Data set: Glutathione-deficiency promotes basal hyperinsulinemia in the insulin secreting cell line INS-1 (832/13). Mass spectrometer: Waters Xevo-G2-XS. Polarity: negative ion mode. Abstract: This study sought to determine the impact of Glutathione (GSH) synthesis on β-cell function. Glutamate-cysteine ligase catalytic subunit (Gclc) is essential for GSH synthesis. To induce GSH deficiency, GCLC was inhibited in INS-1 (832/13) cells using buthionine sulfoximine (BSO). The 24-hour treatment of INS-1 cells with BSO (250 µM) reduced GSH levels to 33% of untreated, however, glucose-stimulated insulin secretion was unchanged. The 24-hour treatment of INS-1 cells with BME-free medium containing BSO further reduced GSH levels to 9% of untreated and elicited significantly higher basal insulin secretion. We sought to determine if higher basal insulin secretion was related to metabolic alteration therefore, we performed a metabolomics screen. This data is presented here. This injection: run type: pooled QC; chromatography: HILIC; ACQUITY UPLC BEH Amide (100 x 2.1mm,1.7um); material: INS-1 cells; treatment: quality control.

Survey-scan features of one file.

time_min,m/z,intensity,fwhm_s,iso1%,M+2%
0.63,882.517,6.8e3,3,-,-
0.63,609.486,5.5e3,4,-,-
0.63,926.483,5.4e3,3,-,-
0.63,904.496,2.6e4,3,59,-
0.63,180.033,1.8e4,3,-,-
0.63,887.504,6.3e3,5,-,-
0.63,465.306,5.8e3,5,-,-
0.63,950.481,5.4e3,2,63,-
0.64,284.436,4.5e4,4,-,-
0.64,228.069,2.6e4,3,-,-
0.64,349.235,1.0e4,3,-,-
0.64,366.225,5.4e3,3,-,-
0.65,137.023,4.1e4,2,7,-
0.65,589.516,3.2e4,3,35,-
0.65,351.253,2.9e4,5,18,-
0.65,587.500,2.3e4,3,37,-
0.65,281.553,2.3e4,2,-,-
0.65,585.485,1.8e4,3,39,-
0.65,93.033,1.7e4,3,-,-
0.65,284.574,1.4e4,1,-,-
0.65,368.241,1.3e4,3,-,-
0.65,365.266,1.3e4,2,-,-
0.65,583.468,8.8e3,3,-,-
0.65,146.965,6.0e3,3,-,-
0.65,171.012,7.9e4,2,8,-
0.65,279.403,4.7e4,1,-,-
0.65,267.234,3.5e4,4,-,-
0.65,222.043,9.0e3,4,-,-
0.65,115.075,7.9e3,4,-,-
0.65,347.221,7.1e3,4,-,-
0.65,527.393,6.4e3,6,-,-
0.66,561.485,7.0e4,3,32,6
0.66,559.470,2.6e4,4,34,-
0.66,557.454,2.2e4,2,37,-
0.66,156.994,1.5e4,2,-,-
0.66,222.046,8.8e3,4,-,-
0.66,581.452,6.5e3,3,-,-
0.66,605.460,5.7e3,2,41,-
0.66,340.206,2.5e4,6,-,-
0.66,1097.744,7.6e3,3,-,-
0.66,575.466,7.0e3,3,-,-
0.66,839.711,5.2e3,1,-,-
0.66,547.473,5.2e3,2,-,-
0.67,323.219,6.4e4,2,-,-
0.67,337.235,3.5e4,2,19,-
0.67,256.525,2.8e4,1,-,-
0.67,531.439,1.6e4,2,29,-
0.67,601.444,7.7e3,2,-,-
0.67,811.677,7.0e3,2,-,-
0.67,555.435,6.2e3,3,-,-
0.67,1023.724,6.1e3,3,60,-
0.67,573.443,5.5e3,3,-,-
0.67,258.036,3.3e4,3,38,-
0.67,374.246,1.4e4,6,-,-
0.67,212.223,7.6e3,3,-,-
0.67,363.244,7.3e3,3,-,-
0.67,373.201,5.6e3,2,-,-
0.68,367.145,3.7e4,3,24,-
0.68,251.201,3.3e4,2,19,-
0.68,182.045,2.7e4,2,-,-
0.68,499.364,2.3e4,4,31,-
0.68,239.201,1.3e4,3,-,-
0.68,187.096,1.0e4,2,-,-
0.68,334.206,7.6e3,3,-,-
0.68,332.175,5.7e3,4,-,-
0.68,505.424,4.0e4,2,29,-
0.68,94.980,2.2e4,5,-,-
0.68,158.060,1.9e4,5,-,-
0.68,138.056,8.4e3,2,-,-
0.68,144.045,7.9e3,5,-,-
0.68,119.016,7.2e3,4,-,-
0.69,316.087,7.1e4,2,14,-
0.69,247.039,4.3e4,2,-,-
0.69,167.061,1.8e4,2,-,-
0.69,477.390,1.8e4,3,-,-
0.69,121.028,1.1e4,5,-,-
0.69,154.947,1.1e4,5,-,-
0.69,795.806,1.0e4,1,-,-
0.69,172.957,9.1e3,3,-,-
0.69,820.045,8.9e3,1,-,-
0.69,306.175,5.7e3,1,-,-
0.69,888.619,5.6e3,2,-,-
0.69,776.784,8.5e4,2,-,-
0.69,805.526,8.2e4,4,42,-
0.69,777.008,1.9e4,1,-,-
0.69,802.517,1.8e4,4,51,-
0.69,263.023,1.6e4,2,-,-
0.69,397.330,1.4e4,2,-,-
0.69,358.152,1.2e4,3,-,-
0.69,76.969,9.9e3,5,-,-
0.69,223.170,8.6e3,2,-,-
0.69,135.045,7.4e3,3,-,-
0.70,277.179,9.3e4,2,-,-
0.70,321.211,8.0e4,4,19,-
0.70,661.519,6.1e4,4,47,21
0.70,675.536,5.7e4,4,46,24
0.70,773.815,4.8e4,2,-,-
0.70,193.089,4.4e4,2,-,-
0.70,771.800,3.6e4,2,-,-
0.70,148.040,2.9e4,5,-,-
0.70,364.179,2.6e4,2,-,-
0.70,116.927,2.2e4,7,-,-
0.70,369.301,2.0e4,6,-,-
0.70,751.492,1.9e4,2,-,-
0.70,383.316,1.2e4,7,-,-
0.70,683.501,9.0e3,5,-,-
0.70,673.518,7.9e3,6,-,-
0.70,175.111,5.7e3,1,-,-
0.71,790.511,3.1e4,3,-,-
0.71,341.269,3.1e4,4,-,-
0.71,197.153,2.3e4,2,-,-
0.71,343.159,2.1e4,1,-,-
0.71,399.312,1.9e4,3,-,-
0.71,355.283,1.7e4,5,-,-
0.71,421.328,1.5e4,1,-,-
0.71,469.135,1.4e4,2,-,-
0.71,360.147,1.3e4,1,-,-
0.71,697.521,9.8e3,3,-,-
0.71,377.196,8.4e3,2,-,-
0.71,122.974,6.8e3,2,-,-
0.71,149.008,6.4e3,2,-,-
0.71,753.486,5.4e3,2,-,-
0.71,313.237,6.3e4,3,-,-
0.71,241.996,1.8e4,2,-,-
0.71,462.324,1.5e4,2,-,-
0.71,210.063,1.0e4,2,-,-
0.71,490.360,8.7e3,2,-,-
0.71,266.084,7.7e3,3,-,-
0.71,513.384,7.0e3,2,-,-
0.71,195.138,6.6e3,2,-,-
0.71,460.308,6.2e3,2,-,-
0.72,391.225,8.8e4,2,20,-
0.72,769.781,6.5e4,1,-,-
0.72,417.242,6.0e4,1,22,-
0.72,415.224,3.5e4,1,-,-
0.72,285.244,2.5e4,3,-,-
0.72,485.346,1.9e4,3,-,-
0.72,835.519,1.6e4,2,53,-
0.72,598.297,1.4e4,1,-,-
0.72,431.330,1.3e4,2,-,-
0.72,183.138,9.8e3,2,-,-
0.72,349.275,8.1e3,3,-,-
0.72,295.227,9.6e4,2,16,-
0.72,761.531,8.4e4,2,-,-
0.72,400.177,7.4e4,2,35,-
0.72,341.160,6.7e4,2,-,-
0.72,225.006,6.3e4,1,-,-
0.72,402.299,4.5e4,2,-,-
0.72,347.236,2.5e4,2,-,-
0.72,705.472,2.4e4,3,49,-
0.72,394.333,2.4e4,2,-,-
0.72,319.224,2.3e4,2,-,-
0.72,428.316,2.1e4,2,-,-
0.72,396.347,1.8e4,1,-,-
0.72,430.329,1.8e4,1,-,-
0.73,447.293,9.0e4,1,-,-
0.73,499.318,8.5e4,1,27,-
0.73,482.294,8.2e4,2,-,-
0.73,691.454,7.5e4,2,41,-
0.73,305.187,6.8e4,2,-,-
0.73,519.148,6.3e4,1,-,-
0.73,549.333,6.2e4,1,-,-
0.73,693.468,5.8e4,2,-,-
0.73,192.115,3.6e4,2,-,-
0.73,809.542,3.4e4,2,-,-
0.73,393.244,3.0e4,2,-,-
0.73,177.091,2.8e4,2,-,-
0.73,407.260,2.7e4,2,-,-
0.73,321.242,2.7e4,1,-,-
0.73,187.133,2.4e4,1,-,-
0.73,487.317,2.4e4,1,-,-
0.73,423.252,2.3e4,2,-,-
0.73,457.315,2.2e4,3,-,-
0.73,443.302,1.8e4,1,-,-
0.73,375.034,1.7e4,2,-,-
0.73,913.614,1.7e4,1,-,-
0.73,181.995,1.0e4,3,-,-
0.73,241.070,8.0e4,2,-,-
0.73,571.450,7.9e4,2,37,-
0.73,356.281,5.5e4,2,-,-
0.73,209.154,5.2e4,1,-,-
0.73,406.257,3.4e4,1,-,-
0.73,370.298,3.2e4,2,-,-
0.73,312.252,3.0e4,1,-,-
0.73,543.419,2.9e4,1,-,-
0.73,180.067,2.7e4,3,-,-
0.73,384.313,2.6e4,2,-,-
0.73,382.297,2.5e4,1,-,-
0.73,425.362,2.5e4,2,-,-
0.73,427.319,2.4e4,2,-,-
0.73,439.380,2.3e4,2,-,-
0.73,338.268,2.3e4,1,-,-
0.73,411.348,2.1e4,2,-,-
0.73,437.306,1.8e4,1,-,-
0.73,467.408,1.7e4,2,-,-
0.73,998.668,1.6e4,2,-,-
0.73,861.581,1.6e4,1,-,-
0.73,481.419,1.5e4,3,-,-
0.73,359.167,1.3e4,3,-,-
0.73,635.391,1.1e4,3,-,-
